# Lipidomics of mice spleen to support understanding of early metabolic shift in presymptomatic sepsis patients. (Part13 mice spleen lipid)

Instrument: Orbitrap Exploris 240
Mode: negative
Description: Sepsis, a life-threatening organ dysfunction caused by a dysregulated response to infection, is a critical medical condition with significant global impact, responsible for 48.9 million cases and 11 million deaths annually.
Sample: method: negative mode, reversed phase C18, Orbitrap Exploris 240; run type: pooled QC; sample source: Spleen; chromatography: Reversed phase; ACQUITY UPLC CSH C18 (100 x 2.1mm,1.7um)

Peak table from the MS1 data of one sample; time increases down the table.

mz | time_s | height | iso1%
206.973 | 187 | 1.7e6 | -
518.142 | 187 | 1.6e6 | -
522.136 | 187 | 5.4e5 | -
781.095 | 187 | 3.9e5 | 64
473.270 | 187 | 2.5e6 | 24
224.027 | 187 | 1.3e6 | -
225.025 | 187 | 9.1e5 | -
298.047 | 187 | 8.1e5 | -
701.074 | 187 | 6.0e5 | 71
445.275 | 187 | 4.5e5 | -
717.105 | 188 | 3.0e6 | 64
357.013 | 188 | 4.7e5 | 30
975.448 | 188 | 4.0e5 | 83
225.008 | 188 | 3.7e5 | -
509.119 | 188 | 3.6e5 | -
579.070 | 188 | 3.3e5 | 54
305.215 | 188 | 3.2e5 | -
248.900 | 188 | 2.9e5 | -
393.277 | 189 | 2.3e6 | 26
325.184 | 189 | 2.1e6 | 22
311.169 | 189 | 2.0e6 | 15
421.226 | 189 | 1.4e6 | 27
808.572 | 189 | 1.0e6 | 50
297.153 | 189 | 8.5e5 | 16
457.226 | 189 | 7.9e5 | 37
791.582 | 189 | 6.6e5 | 50
265.148 | 189 | 6.4e5 | -
277.184 | 189 | 6.2e5 | -
242.943 | 189 | 5.1e5 | -
803.104 | 189 | 5.0e5 | -
291.200 | 189 | 4.4e5 | -
403.306 | 189 | 4.3e5 | -
293.179 | 189 | 3.6e5 | -
772.454 | 189 | 3.5e5 | -
309.174 | 189 | 3.3e5 | -
281.249 | 189 | 3.1e5 | -
731.066 | 189 | 2.8e6 | 67
339.200 | 189 | 1.2e6 | 22
821.116 | 189 | 1.0e6 | 73
502.223 | 189 | 7.8e5 | 26
447.063 | 189 | 7.4e5 | 42
625.166 | 189 | 6.8e5 | -
626.167 | 189 | 4.6e5 | 58
804.106 | 189 | 4.5e5 | 66
700.168 | 189 | 3.5e5 | 34
249.978 | 189 | 3.2e5 | -
417.071 | 190 | 4.4e5 | -
632.181 | 190 | 4.4e5 | 26
235.926 | 190 | 3.7e5 | -
653.089 | 190 | 2.8e5 | -
597.079 | 191 | 3.1e6 | 51
299.026 | 191 | 2.4e6 | -
371.066 | 191 | 2.3e6 | 29
669.120 | 191 | 9.5e5 | -
492.195 | 191 | 5.4e5 | 37
581.048 | 191 | 5.1e5 | 54
570.211 | 191 | 4.5e5 | 26
300.026 | 191 | 4.3e5 | -
816.021 | 191 | 3.4e5 | 79
777.071 | 191 | 3.3e5 | 78
301.023 | 191 | 2.9e5 | -
482.166 | 191 | 2.7e6 | 22
519.104 | 191 | 9.5e5 | 46
707.076 | 191 | 6.2e5 | 54
881.083 | 191 | 3.7e5 | 83
788.089 | 191 | 3.2e5 | -
518.142 | 192 | 1.9e6 | 25
785.092 | 192 | 1.3e6 | 68
709.098 | 192 | 1.1e6 | -
631.078 | 192 | 8.2e5 | 59
710.097 | 192 | 8.2e5 | -
754.076 | 192 | 8.0e5 | 63
522.135 | 192 | 5.9e5 | -
486.160 | 192 | 2.9e5 | -
757.075 | 193 | 1.4e6 | -
684.061 | 193 | 8.9e5 | -
745.048 | 193 | 8.3e5 | -
759.073 | 193 | 6.5e5 | -
645.132 | 193 | 5.0e5 | -
747.046 | 193 | 4.3e5 | -
727.124 | 193 | 3.1e6 | 37
665.137 | 193 | 2.8e6 | 50
734.019 | 193 | 8.0e5 | 74
676.027 | 193 | 5.8e5 | -
710.050 | 194 | 1.5e6 | 61
637.132 | 194 | 6.1e5 | -
670.118 | 194 | 5.9e5 | -
463.095 | 195 | 3.1e6 | 43
674.128 | 195 | 3.1e6 | 61
735.996 | 195 | 3.0e6 | 52
593.122 | 195 | 2.0e6 | -
1200.193 | 195 | 1.3e6 | 105
589.070 | 195 | 1.3e6 | 48
594.123 | 195 | 1.3e6 | -
739.991 | 195 | 1.1e6 | 38
1277.188 | 195 | 8.1e5 | 91
699.107 | 195 | 6.7e5 | -
729.098 | 195 | 6.5e5 | -
1236.177 | 195 | 3.0e5 | -
203.087 | 195 | 2.0e6 | -
462.117 | 195 | 1.0e6 | -
201.071 | 195 | 5.2e5 | -
730.039 | 195 | 5.1e5 | -
539.093 | 195 | 3.3e5 | -
1124.188 | 196 | 2.9e6 | 76
491.090 | 196 | 2.8e6 | 33
507.121 | 196 | 1.8e6 | -
607.137 | 196 | 1.6e6 | -
203.074 | 196 | 9.9e5 | -
513.072 | 196 | 8.3e5 | -
463.114 | 196 | 7.9e5 | -
618.057 | 196 | 6.5e5 | 50
720.010 | 196 | 6.4e5 | 56
623.108 | 196 | 5.6e5 | 58
658.004 | 196 | 5.1e5 | -
606.140 | 196 | 5.1e5 | -
227.493 | 196 | 4.7e5 | -
639.128 | 196 | 4.6e5 | -
627.028 | 196 | 3.4e5 | -
663.995 | 197 | 2.5e6 | 42
575.107 | 197 | 2.0e6 | 31
598.130 | 197 | 1.2e6 | 55
608.137 | 197 | 1.0e6 | 53
668.033 | 197 | 9.4e5 | 52
693.034 | 197 | 6.8e5 | -
635.131 | 197 | 5.9e5 | -
830.134 | 197 | 5.1e5 | -
719.092 | 197 | 4.7e5 | -
626.106 | 197 | 3.4e5 | -
595.100 | 197 | 1.5e6 | 62
1198.205 | 197 | 7.8e5 | 74
683.005 | 197 | 6.8e5 | 53
848.058 | 197 | 5.6e5 | 63
829.133 | 197 | 5.5e5 | -
625.031 | 197 | 5.4e5 | -
678.062 | 197 | 2.9e5 | -
745.117 | 198 | 1.6e6 | 70
649.130 | 198 | 1.2e6 | 67
655.068 | 198 | 8.3e5 | 58
646.131 | 198 | 5.8e5 | -
871.980 | 198 | 3.7e5 | -
299.044 | 198 | 3.6e5 | -
771.993 | 198 | 3.6e5 | -
729.122 | 198 | 3.1e5 | -
734.018 | 198 | 2.0e6 | 55
746.045 | 198 | 1.5e6 | 48
645.131 | 198 | 8.6e5 | -
861.085 | 198 | 5.1e5 | 59
298.047 | 198 | 3.5e5 | -
754.076 | 199 | 8.4e5 | 52
803.105 | 200 | 8.8e5 | 74
937.090 | 200 | 8.5e5 | 80
958.008 | 200 | 6.1e5 | 53
945.980 | 200 | 5.7e5 | 50
956.009 | 200 | 5.0e5 | 93
884.112 | 200 | 3.6e5 | 62
641.107 | 200 | 1.9e6 | 49
821.115 | 200 | 1.4e6 | 81
935.108 | 200 | 9.7e5 | 83
859.088 | 200 | 5.7e5 | 54
857.092 | 200 | 5.1e5 | 80
757.075 | 200 | 4.4e5 | 55
785.092 | 201 | 2.5e6 | 61
787.067 | 201 | 2.0e6 | 56
797.961 | 201 | 1.5e6 | 64
707.076 | 201 | 1.4e6 | 57
795.964 | 201 | 1.2e6 | 65
805.992 | 201 | 9.0e5 | 68
697.108 | 201 | 7.5e5 | 45
734.096 | 201 | 5.7e5 | 62
681.081 | 201 | 5.4e5 | 47
833.073 | 201 | 5.1e5 | 67
711.070 | 201 | 5.0e5 | 31
833.938 | 201 | 3.7e5 | 56
831.941 | 201 | 2.9e5 | 48
210.950 | 202 | 4.0e5 | -
816.020 | 202 | 3.0e5 | 59
219.845 | 202 | 2.9e5 | -
805.176 | 204 | 3.0e5 | 74
256.955 | 204 | 3.6e5 | -
773.971 | 204 | 3.3e5 | 45
621.111 | 205 | 2.5e6 | 46
640.036 | 205 | 9.0e5 | 46
630.007 | 205 | 8.0e5 | 54
744.047 | 206 | 2.2e6 | 62
754.076 | 206 | 1.2e6 | 39
645.131 | 206 | 8.3e5 | 50
536.135 | 206 | 5.4e5 | -
297.047 | 206 | 2.5e6 | -
298.047 | 206 | 6.1e5 | -
299.044 | 206 | 4.7e5 | -
701.103 | 206 | 4.5e5 | -
769.032 | 206 | 4.0e5 | -
299.026 | 206 | 4.0e5 | -
700.107 | 206 | 3.4e5 | -
749.024 | 207 | 2.7e6 | 63
1116.212 | 207 | 2.2e6 | 108
757.055 | 207 | 2.1e6 | -
1115.211 | 207 | 1.8e6 | -
758.054 | 207 | 1.6e6 | 35
